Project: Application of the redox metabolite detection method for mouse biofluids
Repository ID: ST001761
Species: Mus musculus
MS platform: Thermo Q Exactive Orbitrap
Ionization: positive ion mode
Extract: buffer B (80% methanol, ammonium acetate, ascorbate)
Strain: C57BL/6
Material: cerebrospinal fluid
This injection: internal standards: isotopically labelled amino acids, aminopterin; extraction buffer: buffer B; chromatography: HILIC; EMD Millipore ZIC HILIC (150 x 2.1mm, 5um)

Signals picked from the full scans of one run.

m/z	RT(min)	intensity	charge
150.128	18.28	1.5e4	-
125.037	18.31	2.3e4	-
165.091	18.31	1.8e4	-
155.047	18.31	1.6e4	-
221.074	18.33	1.8e4	-
180.102	18.33	1.8e4	-
436.341	18.33	1.6e4	-
96.081	18.33	1.5e4	-
197.008	18.33	1.5e4	-
107.085	18.33	1.5e4	-
180.159	18.36	3.1e4	-
145.170	18.36	2.0e4	-
453.874	18.36	1.9e4	-
194.154	18.36	1.7e4	-
114.055	18.36	1.7e4	-
372.065	18.36	1.5e4	-
359.922	18.38	2.2e4	-
142.086	18.38	2.1e4	-
117.070	18.38	1.6e4	-
220.919	18.41	2.3e4	-
460.822	18.41	1.7e4	-
222.112	18.41	1.5e4	-
191.128	18.43	2.3e4	-
299.956	18.43	1.7e4	-
434.831	18.43	1.7e4	-
173.081	18.43	1.7e4	-
297.082	18.43	1.6e4	-
154.050	18.43	1.6e4	-
98.984	18.46	3.8e4	-
173.117	18.46	3.1e4	-
252.159	18.46	3.0e4	-
187.133	18.46	2.7e4	-
132.102	18.46	2.4e4	-
185.127	18.46	2.3e4	-
288.195	18.46	2.1e4	-
203.053	18.46	2.1e4	-
74.098	18.46	2.1e4	-
185.184	18.46	2.0e4	-
342.139	18.46	1.9e4	-
275.993	18.46	1.7e4	-
106.086	18.46	1.6e4	-
91.054	18.46	1.6e4	-
136.112	18.48	1.7e4	-
247.226	18.51	1.9e4	-
131.162	18.51	1.8e4	-
215.127	18.51	1.6e4	-
438.840	18.53	4.1e4	-
275.163	18.53	2.0e4	-
274.959	18.53	1.8e4	-
137.025	18.53	1.7e4	-
244.190	18.53	1.6e4	-
174.001	18.56	8.2e4	-
139.018	18.56	7.5e4	-
217.180	18.56	2.1e4	-
337.940	18.56	2.0e4	-
353.918	18.56	1.9e4	-
166.107	18.56	1.9e4	-
251.046	18.56	1.6e4	-
119.040	18.58	7.1e4	-
140.118	18.58	1.8e4	-
166.086	18.58	1.5e4	-
98.984	18.61	3.6e4	-
221.138	18.61	2.0e4	-
150.128	18.61	1.7e4	-
184.920	18.61	1.6e4	-
153.066	18.61	1.5e4	-
440.874	18.63	1.8e4	-
620.435	18.63	1.5e4	-
111.080	18.63	1.4e4	-
125.060	18.66	2.2e4	-
127.050	18.66	2.0e4	-
416.871	18.66	2.0e4	-
180.087	18.66	1.8e4	-
557.245	18.68	2.2e4	-
129.957	18.68	2.1e4	-
344.887	18.68	2.0e4	-
108.081	18.68	1.9e4	-
535.264	18.68	1.9e4	-
266.914	18.68	1.8e4	-
164.107	18.68	1.5e4	-
153.102	18.68	1.5e4	-
112.039	18.71	1.9e4	-
179.128	18.71	1.7e4	-
494.849	18.71	1.5e4	-
155.070	18.73	1.8e4	-
187.096	18.73	1.6e4	-
142.005	18.73	1.5e4	-
550.217	18.76	2.3e4	-
234.134	18.76	1.9e4	-
178.956	18.76	1.8e4	-
352.937	18.78	2.7e4	-
144.043	18.78	1.9e4	-
197.117	18.78	1.7e4	-
175.131	18.78	1.6e4	-
96.081	18.78	1.6e4	-
190.050	18.81	1.9e4	-
434.831	18.81	1.9e4	-
144.102	18.81	1.8e4	-
183.174	18.81	1.7e4	-
274.959	18.81	1.5e4	-
